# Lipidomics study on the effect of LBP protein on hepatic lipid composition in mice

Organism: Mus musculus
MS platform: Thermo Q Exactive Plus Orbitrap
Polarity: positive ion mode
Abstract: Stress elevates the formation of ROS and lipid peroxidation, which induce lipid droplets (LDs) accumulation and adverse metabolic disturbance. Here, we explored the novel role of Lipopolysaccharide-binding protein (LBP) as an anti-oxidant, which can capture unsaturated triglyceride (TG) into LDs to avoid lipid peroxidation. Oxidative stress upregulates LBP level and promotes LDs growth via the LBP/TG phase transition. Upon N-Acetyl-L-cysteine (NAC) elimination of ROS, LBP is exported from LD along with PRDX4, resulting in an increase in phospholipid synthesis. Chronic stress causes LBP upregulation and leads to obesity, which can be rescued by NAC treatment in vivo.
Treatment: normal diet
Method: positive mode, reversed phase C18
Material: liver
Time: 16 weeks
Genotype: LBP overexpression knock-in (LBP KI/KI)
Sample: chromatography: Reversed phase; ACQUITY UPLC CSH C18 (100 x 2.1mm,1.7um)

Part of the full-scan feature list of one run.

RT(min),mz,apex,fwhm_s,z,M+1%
7.87,912.6238,1.2e5,5,-,-
7.87,556.4443,1.0e5,27,-,-
7.87,209.1545,1.0e5,33,-,-
7.87,546.4904,8.8e4,26,-,-
7.87,302.3064,8.8e4,22,-,-
7.89,903.5005,2.0e6,7,1,55
7.89,904.5898,1.9e6,14,1,48
7.89,897.4860,1.1e6,7,1,43
7.89,438.5050,8.3e5,7,1,33
7.89,868.5287,7.6e5,8,1,59
7.89,971.4878,5.7e5,7,1,45
7.89,738.5102,4.4e5,7,1,45
7.89,965.4719,3.9e5,7,1,57
7.89,207.6396,3.4e5,7,-,-
7.89,913.4565,3.0e5,7,-,-
7.89,855.5641,2.9e5,7,-,-
7.89,300.1457,2.6e5,158,-,-
7.89,207.6459,2.4e5,5,-,-
7.89,219.1374,2.4e5,10,-,-
7.89,880.8354,2.4e5,18,-,-
7.89,629.5591,2.3e5,7,-,-
7.89,1033.4605,2.0e5,5,-,-
7.89,981.4429,2.0e5,5,-,-
7.89,207.8906,1.9e5,7,-,-
7.89,1001.4685,1.7e5,7,-,-
7.89,369.2650,1.7e5,64,-,-
7.89,343.2493,1.5e5,47,-,-
7.89,207.8965,1.4e5,5,-,-
7.89,371.2806,1.4e5,51,-,-
7.89,228.1060,1.2e5,86,-,-
7.89,260.1502,1.1e5,24,-,-
7.89,242.1216,1.0e5,22,-,-
7.89,342.3004,9.6e4,24,-,-
7.89,329.2699,9.4e4,136,-,-
7.89,381.3167,9.4e4,79,-,-
7.92,812.5244,6.2e5,7,1,66
7.92,920.5428,3.3e5,11,1,69
7.92,538.5216,2.9e5,8,1,33
7.92,365.1069,2.8e5,19,-,-
7.92,237.2223,1.5e5,99,-,-
7.92,438.3807,1.4e5,51,-,-
7.92,210.1345,1.4e5,47,-,-
7.92,385.2962,1.3e5,21,-,-
7.92,373.2964,1.3e5,63,-,-
7.92,982.2826,1.3e5,22,-,-
7.92,255.1966,1.1e5,352,-,-
7.92,239.1498,9.1e4,26,-,-
7.94,784.4913,1.9e6,6,-,-
7.94,612.5596,2.0e5,158,-,-
7.94,546.4024,2.0e5,36,-,-
7.94,298.2471,1.8e5,226,-,-
7.94,269.2486,1.2e5,388,-,-
7.94,239.1650,1.0e5,43,-,-
7.94,343.1553,9.8e4,94,-,-
7.94,656.5856,9.8e4,54,-,-
7.94,586.5435,9.8e4,14,-,-
7.94,355.2493,9.6e4,51,-,-
7.94,829.7282,9.1e4,29,-,-
7.94,858.7633,8.7e4,35,-,-
7.96,818.5130,1.4e6,6,1,48
7.96,870.5275,7.8e5,7,1,39
7.96,839.6072,3.6e5,7,-,-
7.96,774.5686,3.3e5,6,1,43
7.96,301.5461,2.5e5,10,-,-
7.96,482.4073,1.6e5,73,-,-
7.96,255.1236,1.2e5,24,-,-
7.96,824.5927,1.1e5,6,-,-
7.96,201.1129,1.1e5,22,-,-
7.96,385.3383,1.1e5,18,-,-
7.96,236.1684,1.0e5,25,-,-
7.96,225.1131,1.0e5,104,-,-
7.96,351.2545,9.7e4,99,-,-
7.96,329.3257,9.5e4,144,-,-
7.96,938.5181,9.5e4,6,-,-
7.96,432.3338,9.2e4,11,-,-
7.96,401.3433,8.8e4,70,-,-
7.99,929.5167,1.2e6,7,1,47
7.99,930.6097,7.6e5,7,1,72
7.99,826.5395,6.8e5,7,-,-
7.99,923.5018,4.3e5,8,1,58
7.99,742.5412,3.5e5,7,-,-
7.99,997.5042,2.7e5,7,-,-
7.99,838.6097,1.8e5,6,-,-
7.99,223.1337,1.4e5,42,-,-
7.99,213.1494,1.1e5,28,-,-
7.99,759.2259,1.1e5,55,-,-
7.99,880.7490,1.0e5,30,-,-
7.99,981.2845,1.0e5,85,-,-
7.99,331.2855,8.7e4,14,-,-
7.99,907.7744,8.7e4,10,-,-
8.01,991.4875,2.3e5,8,1,65
8.01,939.4711,1.9e5,6,-,-
8.01,399.3274,1.1e5,53,-,-
8.01,264.2414,1.1e5,35,-,-
8.01,447.3491,9.5e4,81,-,-
8.01,316.2494,9.0e4,120,-,-
8.03,768.4981,4.0e5,7,1,41
8.03,821.5155,1.3e5,7,-,-
8.03,980.2829,1.0e5,77,-,-
8.03,397.3117,8.7e4,36,-,-
